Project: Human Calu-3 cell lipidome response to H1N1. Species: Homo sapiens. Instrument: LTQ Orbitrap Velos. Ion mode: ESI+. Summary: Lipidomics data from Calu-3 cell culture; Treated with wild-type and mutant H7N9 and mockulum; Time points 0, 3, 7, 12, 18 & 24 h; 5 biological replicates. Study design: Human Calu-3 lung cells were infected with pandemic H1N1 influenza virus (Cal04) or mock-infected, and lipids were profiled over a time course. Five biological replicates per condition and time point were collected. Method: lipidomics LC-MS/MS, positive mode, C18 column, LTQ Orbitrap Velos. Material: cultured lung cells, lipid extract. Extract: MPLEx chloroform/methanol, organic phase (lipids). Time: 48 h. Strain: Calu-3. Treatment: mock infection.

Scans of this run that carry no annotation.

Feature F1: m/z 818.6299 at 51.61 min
Mz 184.0196 Int 100
Mz 289.0359 Int 4
Mz 355.2450 Int 3
Mz 485.3492 Int 8
Mz 530.8918 Int 4
Mz 542.4365 Int 5
Mz 548.4681 Int 8
Mz 611.6655 Int 5
Mz 635.5453 Int 31
Mz 636.6150 Int 24
Mz 663.7845 Int 8
Mz 677.7623 Int 5
Mz 681.3739 Int 10
Mz 682.5281 Int 9
Mz 700.6357 Int 4
Mz 720.5519 Int 31
Mz 731.5540 Int 10
Mz 754.7607 Int 5
Mz 758.8699 Int 16
Mz 759.6910 Int 55
Mz 777.5353 Int 5
Mz 800.7642 Int 15
Mz 801.7036 Int 5

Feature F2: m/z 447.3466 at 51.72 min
Mz 141.1519 Int 34
Mz 148.9515 Int 5
Mz 289.1516 Int 100
Mz 307.1176 Int 6
Mz 370.2086 Int 9
Mz 429.3114 Int 3
Mz 431.1500 Int 26

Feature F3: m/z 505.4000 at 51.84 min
Mz 352.1658 Int 73
Mz 445.2946 Int 61
Mz 446.1000 Int 100

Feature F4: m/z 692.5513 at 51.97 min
Mz 184.0266 Int 100
Mz 185.1468 Int 25
Mz 186.1381 Int 14
Mz 255.0832 Int 4
Mz 323.1856 Int 7
Mz 351.0842 Int 4
Mz 353.1755 Int 6
Mz 370.1992 Int 4
Mz 450.2883 Int 4
Mz 451.4883 Int 20
Mz 454.4689 Int 9
Mz 562.3505 Int 3
Mz 566.6125 Int 4
Mz 592.6634 Int 7
Mz 632.3943 Int 5
Mz 673.7811 Int 5

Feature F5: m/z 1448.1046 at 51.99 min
Mz 690.5895 Int 85
Mz 704.6280 Int 10
Mz 758.5926 Int 100
Mz 772.6306 Int 14
Mz 873.7097 Int 5
Mz 941.6458 Int 10
Mz 1389.1807 Int 3

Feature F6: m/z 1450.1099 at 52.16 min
Mz 690.5956 Int 73
Mz 691.6118 Int 77
Mz 692.6729 Int 16
Mz 704.6351 Int 11
Mz 705.6335 Int 14
Mz 758.6446 Int 80
Mz 759.6436 Int 100
Mz 760.6277 Int 19
Mz 772.6366 Int 11
Mz 773.6731 Int 18
Mz 774.6758 Int 4
Mz 873.7308 Int 3
Mz 874.7971 Int 5
Mz 941.7739 Int 7
Mz 942.7365 Int 8
Mz 1390.2303 Int 8
Mz 1391.2355 Int 4

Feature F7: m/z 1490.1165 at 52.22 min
Mz 704.6481 Int 10
Mz 705.6649 Int 15
Mz 706.6238 Int 25
Mz 720.6881 Int 3
Mz 730.6110 Int 4
Mz 731.6866 Int 6
Mz 732.6249 Int 84
Mz 733.4187 Int 3
Mz 743.7986 Int 3
Mz 746.6539 Int 14
Mz 758.6185 Int 100
Mz 759.6417 Int 4
Mz 772.6316 Int 17
Mz 784.6646 Int 47
Mz 785.6623 Int 16
Mz 786.7400 Int 4
Mz 798.6694 Int 7
Mz 915.6796 Int 5
Mz 941.7035 Int 4
Mz 967.7864 Int 11
Mz 968.7396 Int 9
Mz 969.8015 Int 5
Mz 1431.2382 Int 6

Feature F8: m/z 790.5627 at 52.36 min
Mz 184.0081 Int 100
Mz 480.4420 Int 4
Mz 550.3871 Int 18
Mz 605.6206 Int 57
Mz 649.4916 Int 10
Mz 692.5682 Int 3
Mz 731.5693 Int 6

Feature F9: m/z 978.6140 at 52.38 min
Mz 235.1362 Int 8
Mz 319.1082 Int 6
Mz 488.4428 Int 7
Mz 631.4871 Int 7
Mz 636.6962 Int 7
Mz 688.4165 Int 10
Mz 696.4755 Int 8
Mz 718.6981 Int 11
Mz 720.5741 Int 10
Mz 765.7201 Int 6
Mz 779.8169 Int 6
Mz 784.7273 Int 100
Mz 796.7321 Int 15
Mz 807.8064 Int 17
Mz 820.6516 Int 6
Mz 821.6622 Int 7
Mz 829.6455 Int 7
Mz 833.7394 Int 9
Mz 865.6080 Int 10
Mz 875.3037 Int 9
Mz 891.4799 Int 6
Mz 918.6277 Int 16
Mz 920.8135 Int 6
Mz 932.7963 Int 15
Mz 943.2612 Int 11
Mz 945.4843 Int 8
Mz 961.0085 Int 28
Mz 978.6265 Int 33

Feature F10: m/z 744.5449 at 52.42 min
Mz 184.0156 Int 12
Mz 601.6527 Int 8
Mz 602.5806 Int 16
Mz 603.6022 Int 100

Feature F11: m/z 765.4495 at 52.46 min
Mz 481.2900 Int 4
Mz 623.6154 Int 13
Mz 624.5697 Int 6
Mz 667.5426 Int 100
Mz 668.5079 Int 4
Mz 705.6500 Int 7
Mz 721.4921 Int 33
Mz 722.5254 Int 8

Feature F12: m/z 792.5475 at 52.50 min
Mz 184.0253 Int 33
Mz 607.6458 Int 15
Mz 651.5969 Int 100

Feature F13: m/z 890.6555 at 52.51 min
Mz 548.6809 Int 30
Mz 566.6405 Int 7
Mz 705.7947 Int 3
Mz 707.6277 Int 6
Mz 728.6528 Int 4
Mz 779.5510 Int 4
Mz 808.6868 Int 6
Mz 830.6934 Int 8
Mz 831.6918 Int 30
Mz 835.5862 Int 29
Mz 872.7935 Int 100
Mz 873.8271 Int 4

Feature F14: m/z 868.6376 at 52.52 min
Mz 184.1091 Int 100
Mz 450.2715 Int 12
Mz 478.2596 Int 19
Mz 479.5362 Int 5
Mz 490.4321 Int 10
Mz 491.4083 Int 9
Mz 505.5280 Int 10
Mz 540.3384 Int 9
Mz 551.4380 Int 5
Mz 552.4742 Int 11
Mz 556.5072 Int 10
Mz 563.8163 Int 9
Mz 572.4979 Int 11
Mz 586.4489 Int 5
Mz 607.6758 Int 7
Mz 612.5460 Int 7
Mz 626.5605 Int 24
Mz 683.3800 Int 6
Mz 685.6340 Int 12
Mz 699.4814 Int 5
Mz 709.4634 Int 10
Mz 740.4657 Int 12
Mz 744.7413 Int 6
Mz 781.5605 Int 8
Mz 808.5752 Int 87
Mz 811.7185 Int 6
Mz 832.4373 Int 16
Mz 850.5664 Int 17

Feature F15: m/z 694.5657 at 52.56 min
Mz 184.0730 Int 100
Mz 185.0766 Int 27
Mz 186.0773 Int 12

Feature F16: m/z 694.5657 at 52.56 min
Mz 184.0287 Int 100
Mz 185.0057 Int 28
Mz 186.0076 Int 16

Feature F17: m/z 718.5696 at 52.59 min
Mz 153.9705 Int 6
Mz 183.9711 Int 100
Mz 265.1497 Int 10
Mz 266.2528 Int 8
Mz 295.3418 Int 16
Mz 436.1833 Int 9
Mz 438.3703 Int 25
Mz 648.4325 Int 30
Mz 696.8448 Int 9
Mz 699.7639 Int 14
Mz 710.5925 Int 10

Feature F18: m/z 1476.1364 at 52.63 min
Mz 690.6649 Int 12
Mz 691.6749 Int 12
Mz 692.6498 Int 95
Mz 693.2709 Int 5
Mz 706.6466 Int 12
Mz 716.6526 Int 13
Mz 717.7109 Int 17
Mz 718.7039 Int 4
Mz 730.6710 Int 4
Mz 758.6453 Int 14
Mz 759.6705 Int 17
Mz 760.6261 Int 5
Mz 784.6937 Int 100
Mz 785.6705 Int 21
Mz 786.6134 Int 5
Mz 798.7231 Int 18
Mz 875.7783 Int 4
Mz 967.7737 Int 12
Mz 1416.2123 Int 3
Mz 1417.2631 Int 6

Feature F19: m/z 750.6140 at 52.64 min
Mz 91.0544 Int 5
Mz 93.0700 Int 4
Mz 95.0857 Int 3
Mz 125.0000 Int 5
Mz 184.0731 Int 100
Mz 185.0767 Int 29
Mz 186.0775 Int 26
Mz 187.0815 Int 5
Mz 266.2842 Int 3
Mz 386.2786 Int 3
Mz 652.4819 Int 5

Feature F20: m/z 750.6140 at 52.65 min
Mz 184.0237 Int 100
Mz 185.0019 Int 21
Mz 185.9786 Int 12
Mz 364.3325 Int 17
Mz 365.3735 Int 5
Mz 386.3303 Int 5
Mz 424.2019 Int 4
Mz 468.4268 Int 9
Mz 476.4896 Int 9
Mz 493.4539 Int 4
Mz 523.5759 Int 4
Mz 567.4545 Int 12
Mz 603.6806 Int 5
Mz 609.5544 Int 15
Mz 624.6011 Int 9
Mz 652.6366 Int 31
Mz 668.7517 Int 6
Mz 690.0153 Int 6
Mz 690.6865 Int 14
Mz 691.4958 Int 5
Mz 732.6063 Int 15

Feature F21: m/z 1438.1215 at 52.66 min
Mz 690.6389 Int 11
Mz 691.7865 Int 13
Mz 692.6344 Int 100
Mz 706.6495 Int 11
Mz 746.6393 Int 90
Mz 747.6686 Int 19
Mz 748.6213 Int 4
Mz 760.6505 Int 18
Mz 875.7373 Int 4
Mz 929.7059 Int 15
Mz 1379.2622 Int 5

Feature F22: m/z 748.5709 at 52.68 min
Mz 184.0730 Int 100
Mz 185.0766 Int 20
Mz 186.0774 Int 7
Mz 364.2608 Int 4
Mz 385.2733 Int 23

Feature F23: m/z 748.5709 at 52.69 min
Mz 184.0321 Int 100
Mz 185.0484 Int 19
Mz 186.1078 Int 4
Mz 364.2873 Int 96
Mz 385.2807 Int 39
Mz 390.4237 Int 5
Mz 563.5715 Int 8
Mz 730.6395 Int 21

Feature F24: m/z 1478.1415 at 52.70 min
Mz 691.8699 Int 4
Mz 692.6779 Int 100
Mz 693.6448 Int 96
Mz 694.6035 Int 19
Mz 706.6252 Int 14
Mz 707.6959 Int 10
Mz 718.6072 Int 4
Mz 732.6390 Int 13
Mz 746.6146 Int 15
Mz 758.5475 Int 4
Mz 759.5808 Int 3
Mz 760.7135 Int 5
Mz 784.6602 Int 70
Mz 785.6407 Int 89
Mz 786.6550 Int 19
Mz 798.6442 Int 14
Mz 799.6781 Int 19
Mz 800.6782 Int 4
Mz 875.7183 Int 3
Mz 876.7704 Int 3
Mz 967.7443 Int 9
Mz 968.7280 Int 15
Mz 969.6857 Int 5
Mz 1418.1206 Int 9
Mz 1419.1827 Int 4

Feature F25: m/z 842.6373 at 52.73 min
Mz 184.0981 Int 81
Mz 188.9411 Int 10
Mz 191.1736 Int 6
Mz 283.2828 Int 9
Mz 385.3112 Int 4
Mz 401.0193 Int 4
Mz 587.3149 Int 6
Mz 602.5452 Int 7
Mz 640.3071 Int 7
Mz 656.9036 Int 9
Mz 657.7586 Int 100
Mz 670.3320 Int 4
Mz 713.6230 Int 11
Mz 744.8372 Int 31
Mz 779.7074 Int 4
Mz 783.7496 Int 34
Mz 824.6608 Int 27
Mz 825.4932 Int 11

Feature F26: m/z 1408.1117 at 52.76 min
Mz 690.6624 Int 6
Mz 691.8016 Int 10
Mz 692.6285 Int 100
Mz 706.6483 Int 13
Mz 716.6103 Int 79
Mz 717.5994 Int 8
Mz 730.6107 Int 13
Mz 875.7062 Int 6
Mz 899.6644 Int 8
Mz 1349.2355 Int 6

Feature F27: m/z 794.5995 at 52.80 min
Mz 184.0222 Int 100
Mz 185.0170 Int 26
Mz 186.0404 Int 8
Mz 611.6514 Int 19
Mz 614.7635 Int 5
Mz 653.7371 Int 10
Mz 735.5873 Int 94

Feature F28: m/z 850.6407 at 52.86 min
Mz 184.0245 Int 25
Mz 297.2701 Int 9
Mz 299.2487 Int 6
Mz 494.1894 Int 7
Mz 535.8363 Int 7
Mz 565.2143 Int 15
Mz 566.4045 Int 50
Mz 568.3046 Int 23
Mz 580.8486 Int 9
Mz 609.4750 Int 10
Mz 610.5580 Int 8
Mz 644.3365 Int 7
Mz 650.6371 Int 6
Mz 665.3456 Int 27
Mz 667.6001 Int 57
Mz 683.4659 Int 9
Mz 700.0833 Int 20
Mz 709.4829 Int 12
Mz 752.7217 Int 100
Mz 754.6564 Int 21
Mz 758.7181 Int 7
Mz 763.6719 Int 19
Mz 764.6191 Int 6
Mz 768.6400 Int 89
Mz 790.5660 Int 11
Mz 791.7245 Int 64
Mz 807.7061 Int 16
Mz 832.7760 Int 57

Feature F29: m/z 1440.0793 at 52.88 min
Mz 692.6036 Int 79
Mz 693.6367 Int 100
Mz 694.6771 Int 12
Mz 706.7518 Int 12
Mz 707.7063 Int 10
Mz 708.6566 Int 3
Mz 746.6425 Int 49
Mz 747.6949 Int 62
Mz 748.6254 Int 17
Mz 760.7526 Int 10
Mz 761.7189 Int 9
Mz 762.6658 Int 7
Mz 929.9457 Int 6
Mz 930.7307 Int 12
Mz 1380.2206 Int 6
Mz 1381.3342 Int 3

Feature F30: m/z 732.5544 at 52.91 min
Mz 184.0211 Int 100
Mz 267.2059 Int 47
Mz 347.2851 Int 4
Mz 608.7377 Int 4

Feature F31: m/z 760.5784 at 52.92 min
Mz 184.0228 Int 100
Mz 185.0738 Int 21
Mz 186.0345 Int 7
Mz 417.1414 Int 7
Mz 498.3674 Int 10
Mz 569.4603 Int 4
Mz 637.1978 Int 4
Mz 662.2075 Int 3

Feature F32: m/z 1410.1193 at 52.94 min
Mz 692.6469 Int 100
Mz 693.6399 Int 71
Mz 694.6391 Int 17
Mz 706.6519 Int 13
Mz 707.6405 Int 8
Mz 716.6689 Int 38
Mz 717.6439 Int 46
Mz 718.6340 Int 46
Mz 730.6081 Int 9
Mz 731.6361 Int 10
Mz 732.7262 Int 9
Mz 875.7095 Int 6
Mz 876.7524 Int 3
Mz 899.7620 Int 4
Mz 900.7233 Int 7
Mz 901.7157 Int 5
Mz 1350.2599 Int 6
Mz 1351.2462 Int 4

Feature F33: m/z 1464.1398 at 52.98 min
Mz 690.6062 Int 3
Mz 691.7644 Int 4
Mz 692.6531 Int 100
Mz 706.6765 Int 12
Mz 716.6299 Int 21
Mz 717.6595 Int 20
Mz 718.6300 Int 19
Mz 730.6993 Int 3
Mz 731.6562 Int 4
Mz 732.7222 Int 4
Mz 746.6829 Int 30
Mz 747.6633 Int 25
Mz 748.7668 Int 5
Mz 760.7153 Int 7
Mz 772.6638 Int 82
Mz 773.6799 Int 5
Mz 786.6536 Int 17
Mz 875.6869 Int 3
Mz 955.7356 Int 13
Mz 1405.2816 Int 7

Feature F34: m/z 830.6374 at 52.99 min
Mz 184.0407 Int 19
Mz 504.4325 Int 7
Mz 519.3805 Int 4
Mz 520.4380 Int 13
Mz 521.3811 Int 12
Mz 533.2848 Int 6
Mz 534.2920 Int 35
Mz 535.3634 Int 8
Mz 553.5289 Int 8
Mz 563.3454 Int 5
Mz 590.3145 Int 3
Mz 647.5594 Int 52
Mz 705.5383 Int 5
Mz 732.4554 Int 6
Mz 748.5171 Int 7
Mz 756.6125 Int 5
Mz 771.5988 Int 100
Mz 772.5996 Int 5
Mz 803.6061 Int 5
Mz 814.4847 Int 4
Mz 818.7936 Int 8

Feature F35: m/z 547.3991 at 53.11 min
Mz 211.0457 Int 62
Mz 264.3110 Int 25
Mz 291.9406 Int 23
Mz 305.3145 Int 82
Mz 435.4175 Int 87
Mz 481.5648 Int 14
Mz 488.4622 Int 60
Mz 529.3718 Int 100

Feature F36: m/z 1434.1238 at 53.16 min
Mz 692.6445 Int 26
Mz 716.6287 Int 71
Mz 717.6063 Int 21
Mz 718.6458 Int 100
Mz 730.6938 Int 13
Mz 732.7093 Int 10
Mz 742.7019 Int 20
Mz 756.7407 Int 3
Mz 899.7357 Int 8
Mz 901.7421 Int 5
Mz 1375.1340 Int 8

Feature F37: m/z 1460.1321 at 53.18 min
Mz 692.6494 Int 100
Mz 693.6683 Int 87
Mz 694.6460 Int 18
Mz 706.6622 Int 12
Mz 707.6653 Int 10
Mz 716.7133 Int 9
Mz 717.6438 Int 10
Mz 718.6884 Int 41
Mz 732.6802 Int 4
Mz 741.7734 Int 3
Mz 742.6818 Int 37
Mz 743.7817 Int 10
Mz 744.7799 Int 3
Mz 756.6581 Int 6
Mz 766.6759 Int 62
Mz 767.6638 Int 77
Mz 768.6536 Int 32
Mz 780.7216 Int 12
Mz 781.6907 Int 15
Mz 782.6580 Int 6
Mz 875.7407 Int 5
Mz 876.7271 Int 5
Mz 925.8304 Int 3
Mz 949.7277 Int 5
Mz 950.7628 Int 9
Mz 951.7777 Int 3
Mz 1400.1144 Int 9
Mz 1401.1659 Int 7

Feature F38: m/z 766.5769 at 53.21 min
Mz 184.0160 Int 100
Mz 185.0128 Int 15
Mz 526.4371 Int 5
Mz 527.4435 Int 10
Mz 626.6587 Int 19
Mz 669.5187 Int 15

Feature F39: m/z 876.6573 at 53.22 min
Mz 464.4611 Int 17
Mz 504.8525 Int 21
Mz 566.4307 Int 12
Mz 592.4015 Int 21
Mz 602.5258 Int 15
Mz 605.7130 Int 87
Mz 621.6820 Int 14
Mz 677.5288 Int 10
Mz 681.4818 Int 14
Mz 686.6337 Int 22
Mz 689.5970 Int 33
Mz 691.5298 Int 46
Mz 693.7178 Int 66
Mz 705.5139 Int 20
Mz 778.7314 Int 30
Mz 785.2625 Int 12
Mz 787.7052 Int 12
Mz 789.5624 Int 62
Mz 790.3969 Int 19
Mz 794.7136 Int 100
Mz 796.3634 Int 8
Mz 800.6368 Int 23
Mz 818.7990 Int 19
Mz 832.8525 Int 21
Mz 833.5535 Int 20
Mz 857.6285 Int 29
Mz 858.9601 Int 25
Mz 859.6729 Int 26

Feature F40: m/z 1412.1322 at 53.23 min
Mz 692.6486 Int 80
Mz 693.6469 Int 91
Mz 694.6550 Int 22
Mz 706.6917 Int 14
Mz 707.7018 Int 15
Mz 708.7150 Int 3
Mz 718.6244 Int 87
Mz 719.6399 Int 100
Mz 720.6532 Int 24
Mz 732.6509 Int 14
Mz 733.6542 Int 16
Mz 734.6624 Int 4
Mz 875.6661 Int 6
Mz 876.7850 Int 7
Mz 901.7396 Int 7
Mz 902.7466 Int 10
Mz 903.8013 Int 3
Mz 1352.2329 Int 10
Mz 1353.2480 Int 5

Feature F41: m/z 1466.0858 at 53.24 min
Mz 692.0767 Int 8
Mz 692.6948 Int 100
Mz 693.6511 Int 95
Mz 694.6996 Int 16
Mz 706.7117 Int 19
Mz 707.6907 Int 10
Mz 718.6912 Int 76
Mz 719.6580 Int 90
Mz 720.7378 Int 20
Mz 732.6946 Int 9
Mz 733.7350 Int 15
Mz 746.6945 Int 48
Mz 747.6378 Int 65
Mz 748.7771 Int 18
Mz 760.7894 Int 12
Mz 761.7666 Int 19
Mz 772.7048 Int 65
Mz 773.7201 Int 90
Mz 774.6962 Int 24
Mz 786.7306 Int 14
Mz 787.7958 Int 18
Mz 788.7443 Int 8
Mz 929.7897 Int 11
Mz 930.7600 Int 7
Mz 955.8104 Int 10
Mz 956.8021 Int 13
Mz 1406.1646 Int 17
Mz 1407.2097 Int 7

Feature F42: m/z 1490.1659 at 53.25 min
Mz 716.6420 Int 15
Mz 717.6558 Int 18
Mz 718.6608 Int 100
Mz 719.5852 Int 4
Mz 730.7705 Int 3
Mz 731.6618 Int 7
Mz 732.6755 Int 14
Mz 746.7158 Int 4
Mz 758.6664 Int 7
Mz 772.6522 Int 83
Mz 773.7256 Int 19
Mz 774.7109 Int 3
Mz 784.7621 Int 3
Mz 786.7261 Int 20
Mz 787.7531 Int 4
Mz 901.8218 Int 3
Mz 941.7072 Int 3
Mz 955.8948 Int 10
Mz 1430.1234 Int 3
Mz 1431.1874 Int 4

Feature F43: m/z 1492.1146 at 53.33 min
Mz 718.6565 Int 93
Mz 719.6259 Int 100
Mz 720.6921 Int 26
Mz 732.7655 Int 19
Mz 733.7468 Int 10
Mz 746.6241 Int 8
Mz 758.6919 Int 4
Mz 772.7051 Int 59
Mz 773.6697 Int 71
Mz 774.6823 Int 23
Mz 786.7235 Int 8
Mz 787.7332 Int 13
Mz 788.7023 Int 4
Mz 902.6742 Int 5
Mz 943.7856 Int 3
Mz 955.7886 Int 11
Mz 956.7139 Int 10
Mz 957.8806 Int 4
Mz 1132.9846 Int 3
Mz 1432.1859 Int 7
Mz 1433.2611 Int 4

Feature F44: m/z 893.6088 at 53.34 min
Mz 305.1291 Int 7
Mz 328.8127 Int 3
Mz 372.4427 Int 4
Mz 465.5586 Int 4
Mz 490.3794 Int 7
Mz 504.4971 Int 10
Mz 518.4697 Int 4
Mz 524.5028 Int 4
Mz 583.2062 Int 5
Mz 602.4998 Int 9
Mz 637.9886 Int 6
Mz 653.8409 Int 5
Mz 672.1982 Int 5
Mz 692.7373 Int 5
Mz 708.6407 Int 8
Mz 710.5314 Int 12
Mz 741.7114 Int 4
Mz 795.7366 Int 6
Mz 800.2418 Int 3
Mz 833.6606 Int 30
Mz 834.6306 Int 19
Mz 836.9403 Int 37
Mz 837.6720 Int 100
Mz 849.6641 Int 6
Mz 875.9340 Int 7
Mz 876.6405 Int 4

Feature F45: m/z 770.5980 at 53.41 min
Mz 184.0517 Int 100
Mz 185.1457 Int 25
Mz 186.1280 Int 11
Mz 629.7030 Int 9
Mz 647.6575 Int 4
Mz 711.6731 Int 5
Mz 727.6201 Int 34

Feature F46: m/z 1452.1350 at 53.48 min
Mz 692.6465 Int 4
Mz 716.7194 Int 4
Mz 717.7643 Int 6
Mz 718.6663 Int 100
Mz 719.6586 Int 18
Mz 720.6558 Int 5
Mz 732.6896 Int 18
Mz 733.7250 Int 12
Mz 734.6744 Int 62
Mz 735.6835 Int 6
Mz 747.8516 Int 3
Mz 748.7239 Int 12
Mz 901.7727 Int 5
Mz 902.7589 Int 5
Mz 917.7114 Int 9
Mz 1393.2656 Int 6

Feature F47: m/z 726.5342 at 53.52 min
Mz 269.2326 Int 5
Mz 361.4406 Int 14
Mz 362.3655 Int 13
Mz 364.3214 Int 74
Mz 365.2412 Int 41
Mz 366.3348 Int 26
Mz 440.2885 Int 5
Mz 486.5292 Int 7
Mz 487.3088 Int 19
Mz 529.6030 Int 6
Mz 556.2664 Int 16
Mz 584.4088 Int 5
Mz 604.7234 Int 22
Mz 628.4783 Int 16
Mz 629.3495 Int 13
Mz 640.5125 Int 3
Mz 656.6316 Int 6
Mz 666.7986 Int 4
Mz 667.4630 Int 43
Mz 707.5414 Int 100
Mz 708.6488 Int 37
Mz 717.2052 Int 4

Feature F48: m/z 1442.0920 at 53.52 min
Mz 577.5360 Int 6
Mz 601.7424 Int 11
Mz 627.6724 Int 6
Mz 694.1667 Int 17
Mz 700.6547 Int 7
Mz 706.6777 Int 12
Mz 707.7568 Int 24
Mz 708.5875 Int 8
Mz 718.7416 Int 53
Mz 719.6667 Int 16
Mz 720.7131 Int 100
Mz 721.6453 Int 89
Mz 722.6844 Int 34
Mz 726.5250 Int 7
Mz 733.7758 Int 7
Mz 735.1550 Int 14
Mz 735.7620 Int 32
Mz 736.7627 Int 34
Mz 737.6716 Int 10
Mz 742.5359 Int 18
Mz 747.6737 Int 11
Mz 748.6740 Int 7
Mz 767.6698 Int 8
Mz 768.8076 Int 17
Mz 891.0305 Int 6
Mz 904.8151 Int 14
Mz 1186.0380 Int 7
Mz 1383.2026 Int 9

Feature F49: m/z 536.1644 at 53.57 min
Mz 149.0448 Int 63
Mz 167.0553 Int 17
Mz 221.0842 Int 13
Mz 223.0636 Int 10
Mz 225.0425 Int 6
Mz 239.0948 Int 7
Mz 281.0509 Int 69
Mz 299.0615 Int 100
Mz 326.9655 Int 6
Mz 341.0175 Int 9
Mz 344.9764 Int 30
Mz 355.0700 Int 3
Mz 359.0283 Int 17
Mz 415.0367 Int 34

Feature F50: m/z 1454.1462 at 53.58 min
Mz 718.6454 Int 92
Mz 719.6398 Int 100
Mz 720.6305 Int 19
Mz 732.6418 Int 10
Mz 733.6993 Int 12
Mz 734.6356 Int 62
Mz 735.6110 Int 64
Mz 736.6200 Int 13
Mz 748.6667 Int 10
Mz 749.6310 Int 16
Mz 901.6019 Int 3
Mz 902.7126 Int 4
Mz 917.6510 Int 8
Mz 918.7191 Int 11
Mz 1394.1997 Int 8

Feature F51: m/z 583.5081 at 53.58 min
Mz 131.1182 Int 22
Mz 157.1260 Int 28
Mz 163.0526 Int 27
Mz 165.1577 Int 53
Mz 207.1826 Int 38
Mz 243.1818 Int 23
Mz 270.3057 Int 28
Mz 280.2812 Int 36
Mz 286.2791 Int 22
Mz 288.1946 Int 18
Mz 297.3348 Int 32
Mz 299.2840 Int 54
Mz 307.2587 Int 63
Mz 385.4466 Int 17
Mz 443.4140 Int 21
Mz 472.5511 Int 22
Mz 510.7370 Int 12
Mz 564.9849 Int 63
Mz 565.6473 Int 100
Mz 566.5675 Int 54
